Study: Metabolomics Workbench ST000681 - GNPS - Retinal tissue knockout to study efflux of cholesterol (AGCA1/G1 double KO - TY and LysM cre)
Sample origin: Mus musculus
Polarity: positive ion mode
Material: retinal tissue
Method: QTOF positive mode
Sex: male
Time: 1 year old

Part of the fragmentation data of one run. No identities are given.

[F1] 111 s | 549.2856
| m/z | rel. int. |
|---|---|
| 510.355 | 999 |
| 184.074 | 594 |
| 59.063 | 566 |
| 492.347 | 309 |
| 523.271 | 307 |
| 490.241 | 191 |
| 523.357 | 177 |
| 532.278 | 88 |
| 327.291 | 82 |
| 104.109 | 53 |
| 435.167 | 48 |
| 119.086 | 41 |
| 433.271 | 37 |
| 437.191 | 32 |
| 547.551 | 23 |
| 229.001 | 22 |
| 258.111 | 22 |

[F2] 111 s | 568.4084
| m/z | rel. int. |
|---|---|
| 510.354 | 999 |
| 549.301 | 134 |
| 184.073 | 128 |
| 568.408 | 117 |
| 492.344 | 57 |

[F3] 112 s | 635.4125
| m/z | rel. int. |
|---|---|
| 570.458 | 999 |
| 619.437 | 944 |
| 635.412 | 925 |
| 371.226 | 326 |
| 510.356 | 79 |
| 512.363 | 57 |
| 553.430 | 50 |
| 341.266 | 32 |
| 177.113 | 22 |

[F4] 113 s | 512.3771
| m/z | rel. int. |
|---|---|
| 492.345 | 999 |
| 184.073 | 486 |
| 494.349 | 239 |
| 185.076 | 217 |
| 186.077 | 162 |
| 104.107 | 91 |
| 433.270 | 60 |
| 436.173 | 38 |
| 105.111 | 36 |
| 510.731 | 25 |
| 124.999 | 23 |

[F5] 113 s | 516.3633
| m/z | rel. int. |
|---|---|
| 512.361 | 999 |
| 516.362 | 195 |
| 184.073 | 160 |
| 492.346 | 131 |
| 494.348 | 93 |
| 185.075 | 81 |
| 457.290 | 55 |
| 186.078 | 55 |

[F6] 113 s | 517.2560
| m/z | rel. int. |
|---|---|
| 512.363 | 999 |
| 492.349 | 159 |
| 457.292 | 148 |
| 184.073 | 79 |
| 494.350 | 72 |
| 458.295 | 29 |
| 186.077 | 24 |
| 327.293 | 22 |
| 185.077 | 22 |

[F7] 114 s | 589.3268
| m/z | rel. int. |
|---|---|
| 575.413 | 999 |
| 548.307 | 305 |
| 589.320 | 222 |
| 572.467 | 183 |
| 575.309 | 96 |
| 532.337 | 88 |
| 473.262 | 80 |
| 489.239 | 64 |
| 59.063 | 57 |
| 372.234 | 26 |
| 297.238 | 25 |
| 373.232 | 23 |
| 555.434 | 21 |

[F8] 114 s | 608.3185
| m/z | rel. int. |
|---|---|
| 608.324 | 999 |
| 575.414 | 885 |
| 548.303 | 415 |
| 589.323 | 283 |
| 572.466 | 185 |
| 575.318 | 94 |
| 532.338 | 92 |
| 489.236 | 77 |
| 492.272 | 66 |
| 473.267 | 48 |
| 104.108 | 26 |
| 531.256 | 25 |
| 548.369 | 24 |
| 313.148 | 23 |
| 463.205 | 23 |
| 373.238 | 21 |
| 297.240 | 20 |
| 589.409 | 19 |

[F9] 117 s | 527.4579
| m/z | rel. int. |
|---|---|
| 327.202 | 999 |
| 328.206 | 925 |
| 510.408 | 344 |
| 133.086 | 318 |
| 177.113 | 159 |
| 510.189 | 104 |
| 89.061 | 98 |
| 134.090 | 88 |
| 178.116 | 63 |
| 283.175 | 45 |
| 239.150 | 40 |
| 221.139 | 36 |
| 509.404 | 34 |
| 454.127 | 34 |
| 525.759 | 32 |
| 284.179 | 30 |
| 222.142 | 21 |

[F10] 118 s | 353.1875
| m/z | rel. int. |
|---|---|
| 316.286 | 999 |
| 353.189 | 736 |
| 256.263 | 252 |
| 83.051 | 67 |
| 147.119 | 49 |
| 299.260 | 43 |
| 159.019 | 42 |
| 285.246 | 40 |
| 316.188 | 27 |
| 133.065 | 27 |
| 147.082 | 20 |

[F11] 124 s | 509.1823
| m/z | rel. int. |
|---|---|
| 377.092 | 999 |
| 509.186 | 770 |
| 489.216 | 686 |
| 433.153 | 624 |
| 321.030 | 513 |
| 453.124 | 206 |
| 223.052 | 139 |
| 506.247 | 120 |
| 335.178 | 77 |
| 241.062 | 75 |
| 147.021 | 65 |
| 492.224 | 60 |
| 279.115 | 55 |
| 397.061 | 52 |
| 165.030 | 46 |
| 271.208 | 39 |
| 436.162 | 36 |
| 175.015 | 31 |
| 380.099 | 27 |
| 159.082 | 24 |
| 379.099 | 23 |
| 215.143 | 22 |

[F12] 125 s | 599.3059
| m/z | rel. int. |
|---|---|
| 511.360 | 999 |
| 511.199 | 602 |
| 455.138 | 344 |
| 599.313 | 248 |
| 219.175 | 164 |
| 531.277 | 150 |
| 184.074 | 111 |
| 493.349 | 84 |
| 470.227 | 67 |
| 119.086 | 50 |
| 509.185 | 39 |
| 185.076 | 30 |
| 69.047 | 26 |
| 163.112 | 22 |

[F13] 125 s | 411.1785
| m/z | rel. int. |
|---|---|
| 133.065 | 999 |
| 119.088 | 99 |
| 59.070 | 93 |
| 89.060 | 85 |
| 59.062 | 23 |

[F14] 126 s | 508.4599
| m/z | rel. int. |
|---|---|
| 377.092 | 999 |
| 433.154 | 786 |
| 489.215 | 563 |
| 321.030 | 463 |
| 482.406 | 454 |
| 491.217 | 340 |
| 435.159 | 189 |
| 379.097 | 163 |
| 283.176 | 149 |
| 147.021 | 125 |
| 465.379 | 104 |
| 378.096 | 79 |
| 165.032 | 65 |
| 508.457 | 61 |
| 425.263 | 57 |
| 489.360 | 56 |
| 434.155 | 56 |
| 88.114 | 43 |
| 323.038 | 42 |
| 175.016 | 40 |
| 322.034 | 39 |
| 241.062 | 37 |

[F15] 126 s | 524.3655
| m/z | rel. int. |
|---|---|
| 524.371 | 999 |
| 377.092 | 946 |
| 433.153 | 659 |
| 489.221 | 486 |
| 482.411 | 458 |
| 491.223 | 421 |
| 321.030 | 353 |
| 435.160 | 333 |
| 379.100 | 318 |
| 184.074 | 253 |
| 378.096 | 215 |
| 198.088 | 174 |
| 508.252 | 147 |
| 323.036 | 125 |
| 434.161 | 110 |
| 322.031 | 97 |
| 283.175 | 85 |
| 508.455 | 76 |
| 425.270 | 70 |
| 165.031 | 43 |
| 465.378 | 42 |
| 508.366 | 38 |

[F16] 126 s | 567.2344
| m/z | rel. int. |
|---|---|
| 524.371 | 999 |
| 377.092 | 464 |
| 433.154 | 401 |
| 489.217 | 292 |
| 59.063 | 273 |
| 567.234 | 261 |
| 491.223 | 257 |
| 482.409 | 232 |
| 184.075 | 229 |
| 379.095 | 225 |
| 321.035 | 217 |
| 198.087 | 195 |
| 435.157 | 172 |
| 378.095 | 99 |
| 508.456 | 63 |
| 322.029 | 54 |
| 323.031 | 45 |
| 508.230 | 40 |
| 465.374 | 38 |
| 434.173 | 34 |
| 489.367 | 34 |
| 524.268 | 32 |

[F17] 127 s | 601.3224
| m/z | rel. int. |
|---|---|
| 601.323 | 999 |
| 524.373 | 404 |
| 71.063 | 323 |
| 567.240 | 253 |
| 377.091 | 169 |
| 433.153 | 155 |
| 491.223 | 111 |
| 489.217 | 105 |
| 482.401 | 67 |
| 379.096 | 64 |
| 321.029 | 62 |
| 435.151 | 59 |
| 184.074 | 48 |
| 198.089 | 41 |
| 435.172 | 26 |
| 378.096 | 26 |
| 322.036 | 24 |
| 434.158 | 22 |
| 465.375 | 22 |
| 482.427 | 20 |
| 283.180 | 18 |
| 508.450 | 16 |

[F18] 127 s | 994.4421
| m/z | rel. int. |
|---|---|
| 618.379 | 999 |
| 489.217 | 213 |
| 433.153 | 136 |
| 994.448 | 100 |
| 506.240 | 99 |
| 865.306 | 37 |
| 977.425 | 36 |
| 377.093 | 34 |

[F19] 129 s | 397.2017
| m/z | rel. int. |
|---|---|
| 119.086 | 999 |
| 377.092 | 644 |
| 329.243 | 582 |
| 397.199 | 482 |
| 191.180 | 291 |
| 195.125 | 237 |
| 321.027 | 203 |
| 377.302 | 166 |
| 289.249 | 126 |
| 147.019 | 118 |
| 263.126 | 115 |
| 377.268 | 114 |
| 135.081 | 104 |
| 165.032 | 102 |
| 133.064 | 90 |
| 329.192 | 86 |
| 377.332 | 84 |
| 175.018 | 83 |
| 274.981 | 78 |
| 380.334 | 64 |
| 288.244 | 61 |
| 331.207 | 59 |

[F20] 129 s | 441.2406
| m/z | rel. int. |
|---|---|
| 239.149 | 999 |
| 438.379 | 952 |
| 421.353 | 565 |
| 441.236 | 410 |
| 133.085 | 99 |
| 177.114 | 74 |
| 438.195 | 43 |
| 195.123 | 43 |
| 151.097 | 29 |

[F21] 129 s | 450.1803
| m/z | rel. int. |
|---|---|
| 443.334 | 999 |
| 433.153 | 351 |
| 438.376 | 113 |
| 441.239 | 67 |
| 421.352 | 67 |
| 239.148 | 59 |
| 377.090 | 24 |

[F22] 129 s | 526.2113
| m/z | rel. int. |
|---|---|
| 443.333 | 999 |
| 509.183 | 860 |
| 433.154 | 661 |
| 438.378 | 115 |
| 453.120 | 102 |
| 223.051 | 75 |
| 441.239 | 67 |
| 421.352 | 58 |
| 321.028 | 46 |
| 239.147 | 45 |
| 526.209 | 44 |
| 327.203 | 43 |
| 377.089 | 42 |
| 509.400 | 41 |
| 279.114 | 36 |
| 335.177 | 33 |
| 244.996 | 33 |
| 397.064 | 32 |
| 147.115 | 28 |
| 133.085 | 22 |

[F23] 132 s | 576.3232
| m/z | rel. int. |
|---|---|
| 531.273 | 999 |
| 119.086 | 342 |
| 263.128 | 265 |
| 576.323 | 220 |
| 397.201 | 125 |
| 133.065 | 105 |
| 411.179 | 78 |
| 548.299 | 71 |
| 88.113 | 41 |
| 307.115 | 34 |
| 135.081 | 30 |
| 235.148 | 24 |
| 243.101 | 23 |

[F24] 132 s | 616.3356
| m/z | rel. int. |
|---|---|
| 531.272 | 999 |
| 576.325 | 307 |
| 263.129 | 170 |
| 397.200 | 97 |
| 616.334 | 71 |
| 411.181 | 67 |
| 548.311 | 51 |
| 86.073 | 43 |
| 548.287 | 31 |
| 453.363 | 23 |
| 576.397 | 22 |

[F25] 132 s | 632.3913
| m/z | rel. int. |
|---|---|
| 628.500 | 999 |
| 415.255 | 262 |
| 632.392 | 107 |
| 531.279 | 99 |
| 102.129 | 38 |
| 177.112 | 35 |
| 133.087 | 34 |
| 576.332 | 28 |
| 611.474 | 25 |

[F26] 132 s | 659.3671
| m/z | rel. int. |
|---|---|
| 628.500 | 999 |
| 415.253 | 207 |
| 632.390 | 172 |
| 531.273 | 89 |
| 129.104 | 69 |
| 576.322 | 38 |
| 611.467 | 26 |

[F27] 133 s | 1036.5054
| m/z | rel. int. |
|---|---|
| 716.547 | 999 |
| 760.578 | 967 |
| 672.527 | 294 |
| 503.306 | 163 |
| 547.329 | 98 |
| 459.283 | 49 |
| 548.293 | 27 |
| 177.114 | 25 |
| 531.286 | 21 |
| 133.088 | 20 |

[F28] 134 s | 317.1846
| m/z | rel. int. |
|---|---|
| 301.141 | 999 |
| 301.212 | 703 |
| 313.206 | 200 |

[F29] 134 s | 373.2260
| m/z | rel. int. |
|---|---|
| 355.283 | 999 |
| 313.204 | 263 |
| 331.216 | 138 |
| 373.225 | 65 |
| 301.142 | 59 |
| 301.214 | 45 |
| 295.194 | 21 |

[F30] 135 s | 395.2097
| m/z | rel. int. |
|---|---|
| 355.283 | 999 |
| 313.208 | 203 |
| 331.217 | 131 |
| 195.125 | 112 |
| 378.331 | 107 |
| 373.218 | 67 |
| 196.126 | 63 |
| 301.143 | 61 |
| 301.211 | 48 |
| 373.266 | 28 |
| 133.087 | 24 |

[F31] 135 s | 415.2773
| m/z | rel. int. |
|---|---|
| 399.310 | 999 |
| 313.206 | 445 |
| 331.216 | 226 |
| 355.282 | 189 |
| 415.277 | 154 |
| 295.195 | 92 |
| 355.214 | 76 |
| 373.227 | 70 |
| 119.086 | 56 |
| 378.331 | 25 |
| 333.252 | 24 |
| 373.266 | 23 |
| 399.196 | 21 |

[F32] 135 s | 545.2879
| m/z | rel. int. |
|---|---|
| 399.308 | 999 |
| 313.207 | 716 |
| 331.215 | 530 |
| 415.280 | 292 |
| 355.280 | 180 |
| 435.382 | 164 |
| 355.215 | 128 |
| 373.224 | 112 |
| 435.299 | 101 |
| 435.175 | 88 |
| 295.194 | 63 |
| 435.355 | 61 |
| 415.189 | 53 |
| 373.260 | 51 |
| 229.005 | 50 |
| 435.151 | 48 |
| 332.225 | 47 |
| 333.249 | 45 |
| 395.302 | 45 |
| 59.064 | 44 |
| 183.037 | 35 |
| 336.219 | 32 |

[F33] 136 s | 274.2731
| m/z | rel. int. |
|---|---|
| 266.172 | 999 |
| 149.024 | 991 |
| 266.200 | 226 |
| 57.078 | 121 |
| 119.088 | 88 |
| 181.128 | 72 |
| 123.090 | 67 |
| 256.262 | 64 |
| 231.124 | 61 |
| 205.111 | 57 |
| 150.023 | 49 |
| 257.168 | 43 |
| 249.178 | 42 |
| 239.133 | 41 |
| 205.011 | 38 |
| 173.126 | 35 |
| 163.056 | 34 |
| 59.061 | 31 |
| 95.091 | 26 |
| 249.167 | 21 |
| 231.159 | 20 |

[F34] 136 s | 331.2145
| m/z | rel. int. |
|---|---|
| 322.274 | 999 |
| 149.023 | 647 |
| 331.211 | 506 |
| 235.150 | 384 |
| 220.124 | 383 |
| 274.273 | 308 |
| 266.172 | 241 |
| 313.202 | 209 |
| 150.028 | 180 |
| 205.088 | 121 |
| 313.136 | 106 |
| 91.055 | 106 |
| 305.260 | 98 |
| 313.151 | 94 |
| 313.276 | 94 |
| 300.271 | 90 |
| 322.217 | 89 |
| 236.121 | 80 |
| 314.146 | 72 |
| 239.160 | 70 |
| 313.214 | 68 |
| 225.070 | 67 |

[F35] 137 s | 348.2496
| m/z | rel. int. |
|---|---|
| 322.274 | 999 |
| 348.252 | 845 |
| 331.215 | 806 |
| 331.145 | 735 |
| 220.127 | 557 |
| 235.150 | 451 |
| 149.023 | 442 |
| 205.089 | 313 |
| 313.210 | 269 |
| 274.273 | 262 |
| 150.028 | 178 |
| 266.174 | 161 |
| 313.272 | 151 |
| 314.138 | 147 |
| 331.292 | 132 |
| 223.147 | 113 |
| 237.169 | 98 |
| 313.128 | 96 |
| 313.153 | 96 |
| 314.278 | 80 |
| 305.281 | 74 |
| 251.145 | 72 |

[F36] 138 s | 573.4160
| m/z | rel. int. |
|---|---|
| 546.355 | 999 |
| 487.280 | 450 |
| 573.412 | 118 |
| 428.376 | 65 |
| 341.306 | 34 |
| 383.198 | 29 |

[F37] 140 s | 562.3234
| m/z | rel. int. |
|---|---|
| 562.323 | 999 |
| 540.446 | 301 |
| 503.254 | 106 |
| 327.204 | 52 |
| 545.311 | 37 |
| 307.267 | 26 |
| 523.417 | 23 |
| 104.107 | 10 |
| 545.265 | 9 |
| 283.224 | 9 |
| 398.310 | 7 |
| 283.108 | 6 |

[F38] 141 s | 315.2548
| m/z | rel. int. |
|---|---|
| 311.255 | 999 |
| 289.252 | 392 |
| 283.170 | 166 |
| 300.290 | 142 |
| 189.126 | 134 |
| 311.207 | 128 |
| 315.255 | 117 |
| 311.155 | 110 |
| 300.134 | 91 |
| 283.267 | 89 |
| 289.276 | 78 |
| 173.121 | 78 |
| 189.140 | 77 |
| 221.115 | 68 |
| 282.285 | 66 |
| 203.139 | 66 |
| 88.116 | 65 |
| 151.147 | 65 |
| 133.069 | 57 |
| 134.070 | 53 |
| 294.201 | 51 |
| 59.061 | 50 |

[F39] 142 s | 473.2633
| m/z | rel. int. |
|---|---|
| 342.372 | 999 |
| 473.259 | 248 |
| 59.063 | 245 |
| 239.149 | 169 |
| 452.391 | 138 |
| 301.143 | 92 |
| 435.375 | 75 |
| 377.313 | 36 |
| 311.253 | 35 |
| 313.202 | 33 |
| 289.246 | 26 |

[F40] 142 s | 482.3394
| m/z | rel. int. |
|---|---|
| 341.305 | 999 |
| 342.373 | 797 |
| 473.268 | 296 |
| 464.312 | 291 |
| 331.144 | 168 |
| 235.148 | 154 |
| 239.150 | 123 |
| 452.393 | 107 |
| 421.266 | 76 |
| 310.313 | 75 |
| 301.143 | 65 |
| 283.177 | 61 |
| 237.164 | 56 |
| 465.213 | 46 |
| 311.256 | 42 |
| 480.786 | 40 |
| 220.124 | 39 |
| 452.312 | 37 |
| 62.065 | 34 |
| 473.336 | 31 |
| 435.368 | 29 |
| 336.190 | 28 |

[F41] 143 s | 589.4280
| m/z | rel. int. |
|---|---|
| 524.371 | 999 |
| 184.073 | 304 |
| 589.426 | 169 |
| 506.358 | 141 |
| 59.063 | 136 |
| 341.307 | 28 |

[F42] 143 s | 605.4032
| m/z | rel. int. |
|---|---|
| 589.325 | 999 |
| 524.370 | 988 |
| 589.428 | 550 |
| 605.399 | 298 |
| 506.360 | 120 |
| 184.074 | 79 |
| 311.255 | 26 |

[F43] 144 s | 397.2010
| m/z | rel. int. |
|---|---|
| 374.298 | 999 |
| 119.089 | 794 |
| 339.289 | 732 |
| 133.065 | 530 |
| 297.278 | 312 |
| 59.063 | 299 |
| 397.195 | 288 |
| 374.380 | 280 |
| 374.330 | 210 |
| 357.222 | 205 |
| 279.232 | 181 |
| 133.100 | 167 |
| 374.206 | 140 |
| 159.122 | 91 |
| 314.217 | 64 |
| 55.057 | 27 |

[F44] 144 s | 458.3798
| m/z | rel. int. |
|---|---|
| 397.291 | 999 |
| 412.283 | 398 |
| 395.280 | 222 |
| 412.305 | 192 |
| 412.178 | 181 |
| 374.292 | 173 |
| 374.318 | 169 |
| 325.259 | 149 |
| 412.167 | 136 |
| 59.062 | 131 |
| 397.350 | 127 |
| 133.063 | 111 |
| 397.182 | 110 |
| 376.333 | 107 |
| 397.211 | 101 |
| 441.365 | 96 |
| 397.235 | 91 |
| 374.276 | 89 |
| 412.335 | 84 |
| 332.218 | 84 |
| 203.130 | 79 |
| 88.115 | 78 |

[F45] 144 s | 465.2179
| m/z | rel. int. |
|---|---|
| 458.349 | 999 |
| 397.295 | 393 |
| 235.147 | 383 |
| 331.147 | 298 |
| 395.270 | 157 |
| 220.124 | 121 |
| 237.166 | 119 |
| 465.212 | 114 |
| 412.289 | 111 |
| 223.147 | 108 |
| 374.323 | 103 |
| 412.165 | 96 |
| 412.319 | 94 |
| 441.359 | 71 |
| 465.222 | 67 |
| 131.100 | 59 |
| 397.187 | 57 |
| 458.297 | 53 |
| 412.202 | 43 |
| 397.206 | 42 |
| 59.064 | 42 |
| 363.317 | 41 |

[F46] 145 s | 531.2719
| m/z | rel. int. |
|---|---|
| 496.419 | 999 |
| 283.176 | 526 |
| 531.273 | 518 |
| 119.087 | 399 |
| 479.395 | 169 |
| 133.065 | 158 |
| 177.113 | 56 |
| 397.201 | 52 |
| 263.128 | 41 |
| 133.085 | 39 |
| 411.182 | 38 |
| 307.118 | 31 |
| 235.149 | 25 |
| 239.149 | 22 |
| 279.122 | 20 |

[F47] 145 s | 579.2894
| m/z | rel. int. |
|---|---|
| 301.140 | 999 |
| 531.270 | 715 |
| 496.418 | 480 |
| 579.284 | 172 |
| 283.174 | 133 |
| 479.397 | 95 |
| 397.202 | 65 |
| 263.128 | 59 |
| 411.182 | 56 |
| 307.118 | 34 |
| 531.391 | 30 |
| 235.146 | 23 |
| 133.065 | 21 |
| 119.086 | 20 |

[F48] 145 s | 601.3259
| m/z | rel. int. |
|---|---|
| 301.141 | 999 |
| 531.273 | 368 |
| 579.290 | 245 |
| 496.421 | 242 |
| 479.402 | 43 |
| 579.376 | 39 |
| 531.391 | 38 |
| 601.323 | 37 |
| 283.174 | 37 |
| 397.201 | 27 |
| 263.132 | 21 |

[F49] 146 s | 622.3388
| m/z | rel. int. |
|---|---|
| 301.141 | 999 |
| 531.274 | 488 |
| 496.420 | 305 |
| 601.456 | 287 |
| 622.339 | 274 |
| 579.268 | 198 |
| 601.346 | 100 |
| 579.301 | 79 |
| 601.312 | 61 |
| 411.176 | 55 |
| 283.173 | 50 |
| 184.075 | 44 |
| 579.372 | 41 |
| 579.422 | 38 |
| 579.519 | 38 |
| 579.349 | 37 |
| 601.376 | 36 |
| 479.385 | 33 |
| 531.369 | 31 |
| 601.207 | 30 |
| 479.401 | 26 |
| 263.117 | 26 |

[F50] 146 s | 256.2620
| m/z | rel. int. |
|---|---|
| 256.264 | 999 |
| 149.023 | 636 |
| 127.088 | 136 |
| 163.074 | 127 |
| 57.074 | 84 |
| 121.030 | 46 |
| 239.121 | 38 |
| 116.108 | 37 |
| 154.983 | 25 |
| 88.075 | 23 |
| 239.144 | 23 |
| 117.108 | 21 |
| 205.162 | 21 |
| 71.087 | 21 |
| 74.063 | 19 |
| 89.063 | 19 |
| 55.060 | 18 |
| 135.114 | 17 |
| 133.088 | 17 |
| 59.052 | 17 |
| 105.034 | 15 |
| 57.038 | 15 |

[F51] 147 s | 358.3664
| m/z | rel. int. |
|---|---|
| 301.142 | 999 |
| 358.370 | 494 |
| 341.096 | 194 |
| 149.027 | 175 |
| 337.216 | 138 |
| 313.144 | 66 |
| 337.268 | 57 |
| 337.109 | 55 |
| 205.084 | 54 |
| 279.094 | 32 |
| 220.132 | 31 |
| 274.971 | 25 |
| 313.276 | 23 |
| 300.191 | 23 |
| 198.985 | 22 |
| 341.276 | 21 |
| 340.360 | 21 |
| 337.325 | 21 |
| 229.030 | 20 |
| 228.083 | 20 |

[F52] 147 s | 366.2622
| m/z | rel. int. |
|---|---|
| 88.113 | 999 |
| 301.142 | 316 |
| 358.369 | 246 |
| 341.094 | 90 |
| 366.258 | 59 |
| 337.210 | 27 |
| 149.024 | 25 |

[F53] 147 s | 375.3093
| m/z | rel. int. |
|---|---|
| 301.142 | 999 |
| 358.370 | 911 |
| 366.260 | 490 |
| 341.094 | 297 |
| 357.298 | 248 |
| 337.217 | 212 |
| 337.275 | 161 |
| 279.086 | 109 |
| 375.306 | 108 |
| 313.153 | 82 |
| 366.187 | 79 |
| 313.134 | 69 |
| 323.182 | 56 |
| 59.063 | 56 |
| 149.024 | 54 |
| 292.992 | 52 |
| 358.158 | 49 |
| 235.161 | 48 |
| 315.223 | 46 |
| 357.331 | 44 |
| 366.343 | 40 |
| 358.298 | 39 |

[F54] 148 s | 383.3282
| m/z | rel. int. |
|---|---|
| 383.330 | 999 |
| 301.142 | 726 |
| 358.369 | 334 |
| 366.268 | 215 |
| 357.298 | 204 |
| 375.310 | 124 |
| 375.248 | 66 |
| 337.215 | 65 |
| 337.272 | 60 |
| 341.094 | 59 |
| 279.099 | 50 |
| 157.100 | 43 |
| 366.211 | 40 |
| 365.328 | 35 |
| 59.067 | 32 |
| 375.287 | 30 |
| 375.370 | 30 |
| 274.975 | 30 |
| 131.088 | 27 |
| 247.243 | 27 |
| 337.229 | 26 |
| 375.348 | 25 |

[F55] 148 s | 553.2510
| m/z | rel. int. |
|---|---|
| 553.257 | 999 |
| 545.402 | 435 |
| 550.385 | 318 |
| 383.332 | 169 |
| 533.280 | 168 |
| 301.143 | 105 |
| 184.074 | 81 |
| 358.365 | 38 |
| 366.266 | 25 |
| 485.226 | 21 |
| 419.179 | 20 |
| 357.309 | 19 |
| 545.279 | 19 |
| 279.108 | 16 |
| 550.320 | 16 |
| 337.235 | 14 |
| 366.137 | 13 |
| 358.388 | 12 |
| 532.384 | 11 |
| 340.345 | 11 |
| 375.328 | 11 |
| 341.083 | 11 |

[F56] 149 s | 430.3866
| m/z | rel. int. |
|---|---|
| 430.392 | 999 |
| 327.226 | 613 |
| 327.079 | 562 |
| 311.294 | 560 |
| 327.181 | 164 |
| 413.174 | 164 |
| 310.222 | 146 |
| 233.036 | 128 |
| 152.062 | 64 |
| 327.269 | 55 |
| 174.991 | 53 |
| 363.309 | 51 |
| 251.008 | 48 |
| 141.130 | 48 |
| 153.075 | 42 |
| 59.071 | 41 |
| 235.200 | 41 |
| 328.212 | 37 |
| 327.291 | 36 |
| 327.320 | 36 |
| 153.069 | 33 |
| 137.137 | 31 |

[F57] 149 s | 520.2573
| m/z | rel. int. |
|---|---|
| 457.350 | 999 |
| 517.348 | 341 |
| 503.229 | 124 |
| 377.090 | 110 |
| 433.155 | 50 |
| 321.028 | 42 |
| 520.257 | 40 |

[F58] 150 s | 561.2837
| m/z | rel. int. |
|---|---|
| 540.444 | 999 |
| 457.350 | 679 |
| 327.202 | 284 |
| 517.356 | 219 |
| 377.094 | 192 |
| 503.231 | 172 |
| 523.421 | 168 |
| 561.277 | 118 |
| 433.153 | 79 |
| 321.032 | 66 |
| 133.085 | 60 |
| 520.271 | 55 |
| 59.063 | 42 |
| 177.110 | 41 |
| 447.171 | 29 |
| 540.379 | 21 |

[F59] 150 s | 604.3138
| m/z | rel. int. |
|---|---|
| 540.448 | 999 |
| 604.315 | 715 |
| 457.347 | 693 |
| 517.353 | 315 |
| 327.202 | 303 |
| 561.288 | 213 |
| 523.419 | 210 |
| 377.085 | 195 |
| 561.378 | 184 |
| 503.235 | 107 |
| 520.273 | 101 |
| 321.034 | 98 |
| 433.159 | 76 |
| 503.212 | 39 |
| 561.401 | 34 |
| 540.345 | 31 |
| 221.139 | 31 |
| 587.309 | 29 |
| 430.387 | 27 |
| 177.112 | 27 |
| 561.423 | 25 |
| 463.342 | 25 |

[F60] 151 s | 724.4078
| m/z | rel. int. |
|---|---|
| 724.409 | 999 |
| 695.358 | 641 |
| 88.113 | 192 |
| 659.286 | 30 |
| 675.262 | 29 |

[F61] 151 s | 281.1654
| m/z | rel. int. |
|---|---|
| 149.023 | 999 |
| 151.028 | 580 |
| 150.026 | 529 |
| 269.224 | 435 |
| 207.091 | 83 |
| 213.166 | 80 |
| 281.163 | 71 |
| 157.102 | 52 |
| 185.137 | 51 |
| 121.028 | 50 |
| 187.150 | 50 |
| 199.152 | 46 |
| 142.076 | 45 |
| 145.100 | 43 |
| 171.114 | 42 |
| 147.119 | 40 |
| 143.084 | 39 |
| 122.035 | 35 |
| 189.163 | 34 |
| 123.036 | 30 |
| 206.087 | 29 |
| 173.137 | 27 |

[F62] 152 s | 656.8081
| m/z | rel. int. |
|---|---|
| 637.303 | 999 |
| 639.308 | 656 |
| 501.372 | 444 |
| 581.241 | 324 |
| 452.392 | 242 |
| 583.244 | 237 |
| 640.312 | 220 |
| 654.331 | 207 |
| 482.320 | 173 |
| 435.366 | 125 |
| 341.304 | 97 |
| 239.149 | 92 |
| 525.178 | 76 |
| 638.309 | 74 |
| 582.242 | 68 |
| 584.248 | 50 |
| 527.186 | 46 |
| 464.317 | 37 |
| 337.024 | 25 |
| 393.081 | 20 |

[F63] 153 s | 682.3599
| m/z | rel. int. |
|---|---|
| 659.286 | 999 |
| 637.304 | 771 |
| 682.360 | 505 |
| 639.307 | 382 |
| 581.241 | 333 |
| 583.246 | 160 |
| 501.373 | 124 |
| 640.311 | 122 |
| 654.333 | 84 |
| 525.179 | 73 |
| 584.246 | 66 |
| 452.393 | 60 |
| 660.284 | 51 |
| 638.311 | 45 |
| 656.336 | 42 |
| 527.182 | 36 |
| 482.331 | 35 |
| 582.238 | 31 |
| 435.366 | 30 |
| 337.024 | 23 |
| 657.332 | 22 |
| 393.086 | 21 |
